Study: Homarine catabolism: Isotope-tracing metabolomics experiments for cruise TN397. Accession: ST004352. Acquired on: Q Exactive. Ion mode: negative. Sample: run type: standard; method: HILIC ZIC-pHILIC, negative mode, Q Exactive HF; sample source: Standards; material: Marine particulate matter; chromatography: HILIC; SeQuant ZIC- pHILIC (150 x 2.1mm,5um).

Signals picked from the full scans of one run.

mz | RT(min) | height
101.0345 | 6.50 | 7.9e4
230.1047 | 6.50 | 5.7e4
200.0569 | 6.50 | 4.3e4
84.0191 | 6.51 | 1.6e5
164.0822 | 6.51 | 8.8e4
210.0781 | 6.51 | 6.7e4
201.0888 | 6.51 | 6.0e4
203.0933 | 6.51 | 5.4e4
83.0433 | 6.51 | 5.4e4
61.0270 | 6.53 | 1.2e5
330.0502 | 6.53 | 5.5e4
238.1276 | 6.53 | 4.0e4
248.7663 | 6.54 | 7.6e4
221.1543 | 6.54 | 5.7e4
117.0448 | 6.57 | 6.3e4
95.0279 | 6.57 | 5.7e4
249.1778 | 6.57 | 5.0e4
125.9897 | 6.59 | 1.3e5
336.0794 | 6.59 | 7.8e4
124.9167 | 6.59 | 6.1e4
152.0344 | 6.59 | 4.3e4
108.0444 | 6.59 | 4.3e4
110.0236 | 6.60 | 1.2e5
119.0353 | 6.62 | 7.1e4
454.0445 | 6.62 | 5.7e4
106.9797 | 6.63 | 2.6e5
418.1028 | 6.63 | 2.6e5
77.9685 | 6.63 | 6.1e4
215.0095 | 6.63 | 5.2e4
116.9334 | 6.63 | 4.5e4
79.9561 | 6.65 | 3.0e5
73.0157 | 6.65 | 7.0e4
61.0430 | 6.65 | 5.9e4
101.0345 | 6.65 | 5.0e4
124.0693 | 6.65 | 4.5e4
122.9747 | 6.66 | 7.4e4
124.0239 | 6.66 | 4.4e4
80.0242 | 6.68 | 6.2e4
199.1700 | 6.68 | 6.2e4
125.0631 | 6.68 | 5.9e4
117.0197 | 6.68 | 5.1e4
108.0192 | 6.69 | 3.2e5
84.0192 | 6.69 | 2.6e5
112.0395 | 6.69 | 1.3e5
179.0568 | 6.69 | 1.1e5
225.0891 | 6.69 | 1.1e5
108.9954 | 6.69 | 1.1e5
137.0459 | 6.69 | 1.0e5
112.0506 | 6.69 | 8.9e4
178.0616 | 6.69 | 8.1e4
193.0727 | 6.69 | 7.5e4
126.9040 | 6.69 | 7.1e4
119.0478 | 6.69 | 6.9e4
215.1046 | 6.69 | 6.9e4
154.0613 | 6.69 | 6.8e4
83.0433 | 6.69 | 6.5e4
176.0573 | 6.69 | 6.5e4
130.0499 | 6.69 | 6.4e4
239.1062 | 6.69 | 5.8e4
139.0615 | 6.69 | 5.6e4
191.0569 | 6.69 | 5.4e4
176.0823 | 6.69 | 5.0e4
99.0553 | 6.69 | 4.9e4
152.0821 | 6.69 | 3.6e4
61.0015 | 6.71 | 2.6e5
114.0550 | 6.71 | 3.9e4
61.0359 | 6.72 | 1.4e5
201.0890 | 6.72 | 5.8e4
178.0727 | 6.72 | 5.1e4
96.0444 | 6.72 | 4.9e4
150.0300 | 6.72 | 4.2e4
203.0933 | 6.74 | 6.5e4
126.0298 | 6.74 | 6.3e4
85.0031 | 6.74 | 5.6e4
117.0448 | 6.74 | 5.0e4
141.0661 | 6.74 | 4.7e4
125.0711 | 6.74 | 4.5e4
213.0889 | 6.75 | 7.7e4
74.9926 | 6.75 | 7.1e4
183.0671 | 6.75 | 7.0e4
79.0289 | 6.77 | 7.2e4
187.0733 | 6.77 | 5.6e4
115.0058 | 6.77 | 4.7e4
138.0300 | 6.78 | 8.1e4
84.0272 | 6.78 | 7.0e4
149.0824 | 6.78 | 6.0e4
134.0587 | 6.78 | 5.2e4
226.9332 | 6.78 | 4.6e4
61.0368 | 6.80 | 9.7e4
142.0402 | 6.80 | 6.2e4
157.0119 | 6.86 | 9.4e4
112.0141 | 6.86 | 5.4e4
346.1192 | 6.87 | 8.2e4
93.0446 | 6.89 | 4.3e4
214.0804 | 6.90 | 1.0e5
136.0273 | 6.90 | 6.8e4
115.0291 | 6.90 | 6.2e4
137.9855 | 6.90 | 5.4e4
129.0296 | 6.90 | 4.2e4
108.0443 | 6.90 | 3.6e4
93.0276 | 6.92 | 5.7e4
249.1772 | 6.92 | 4.2e4
248.7662 | 6.93 | 6.6e4
211.9123 | 6.93 | 5.7e4
94.9308 | 6.93 | 5.0e4
115.0503 | 6.93 | 4.9e4
201.0890 | 6.93 | 4.0e4
169.0975 | 6.95 | 2.1e5
136.9904 | 6.95 | 9.0e4
119.0352 | 6.95 | 8.1e4
68.0242 | 6.95 | 5.5e4
221.1545 | 6.95 | 4.8e4
125.0710 | 6.95 | 3.9e4
99.0552 | 6.96 | 4.9e4
239.1063 | 6.96 | 4.8e4
239.1129 | 6.96 | 4.4e4
355.0996 | 6.98 | 8.7e4
93.0447 | 6.98 | 4.6e4
228.0886 | 6.98 | 3.8e4
114.9352 | 7.01 | 7.1e4
101.0345 | 7.01 | 5.7e4
178.0614 | 7.01 | 4.1e4
119.0478 | 7.02 | 3.6e4
61.0015 | 7.04 | 1.9e5
179.0568 | 7.04 | 6.2e4
176.0822 | 7.04 | 5.4e4
78.9177 | 7.04 | 4.4e4
293.1075 | 7.05 | 2.1e5
142.0501 | 7.05 | 1.1e5
61.0270 | 7.05 | 1.1e5
466.0692 | 7.05 | 9.0e4
158.0716 | 7.05 | 5.5e4
96.0444 | 7.05 | 4.2e4
214.0798 | 7.07 | 8.9e4
215.0095 | 7.07 | 3.8e4
93.0276 | 7.07 | 3.7e4
87.0440 | 7.08 | 3.9e5
112.0505 | 7.08 | 6.5e4
178.0727 | 7.08 | 4.4e4
131.0435 | 7.08 | 3.9e4
294.1089 | 7.10 | 4.7e4
585.2153 | 7.11 | 8.5e4
115.0503 | 7.13 | 4.1e4
143.0353 | 7.14 | 4.0e4
337.9061 | 7.16 | 4.4e4
137.9857 | 7.17 | 4.8e4
199.1699 | 7.17 | 4.5e4
109.0508 | 7.19 | 6.2e4
471.9435 | 7.19 | 4.8e4
68.0242 | 7.22 | 9.9e4
142.0401 | 7.22 | 5.3e4
171.1383 | 7.22 | 4.6e4
169.0513 | 7.22 | 4.2e4
241.0844 | 7.22 | 3.7e4
210.0592 | 7.24 | 1.7e5
93.0195 | 7.24 | 7.5e4
176.0823 | 7.24 | 7.1e4
204.0886 | 7.24 | 6.4e4
80.0106 | 7.24 | 4.9e4
213.0735 | 7.25 | 1.1e5
61.0039 | 7.25 | 7.8e4
82.9598 | 7.25 | 7.6e4
128.0091 | 7.25 | 5.1e4
61.0271 | 7.27 | 9.7e4
96.0192 | 7.27 | 4.8e4
89.0133 | 7.28 | 2.2e5
76.0028 | 7.28 | 1.1e5
183.0671 | 7.28 | 8.5e4
210.0783 | 7.28 | 7.8e4
201.0778 | 7.28 | 7.5e4
84.0443 | 7.28 | 6.6e4
93.0447 | 7.28 | 6.4e4
211.0735 | 7.28 | 6.1e4
108.0444 | 7.28 | 5.3e4
61.0430 | 7.28 | 5.3e4
115.0502 | 7.28 | 5.0e4
230.1047 | 7.28 | 4.5e4
149.0824 | 7.28 | 4.3e4
71.0127 | 7.30 | 6.3e4
235.9534 | 7.30 | 5.7e4
503.1919 | 7.30 | 5.4e4
200.0574 | 7.30 | 3.7e4
160.0508 | 7.31 | 1.1e5
143.0353 | 7.31 | 7.1e4
191.0933 | 7.31 | 6.4e4
84.0272 | 7.31 | 6.4e4
112.0141 | 7.31 | 6.3e4
171.1382 | 7.31 | 6.2e4
203.0934 | 7.31 | 5.7e4
146.0463 | 7.31 | 5.5e4
161.0461 | 7.33 | 1.3e5
123.0189 | 7.33 | 8.5e4
93.0275 | 7.33 | 4.1e4
222.9699 | 7.33 | 3.9e4
61.9981 | 7.34 | 1.1e5
73.0157 | 7.34 | 1.0e5
109.9409 | 7.36 | 6.0e4
94.0035 | 7.37 | 6.4e4
132.0193 | 7.37 | 5.6e4
187.0730 | 7.37 | 5.2e4
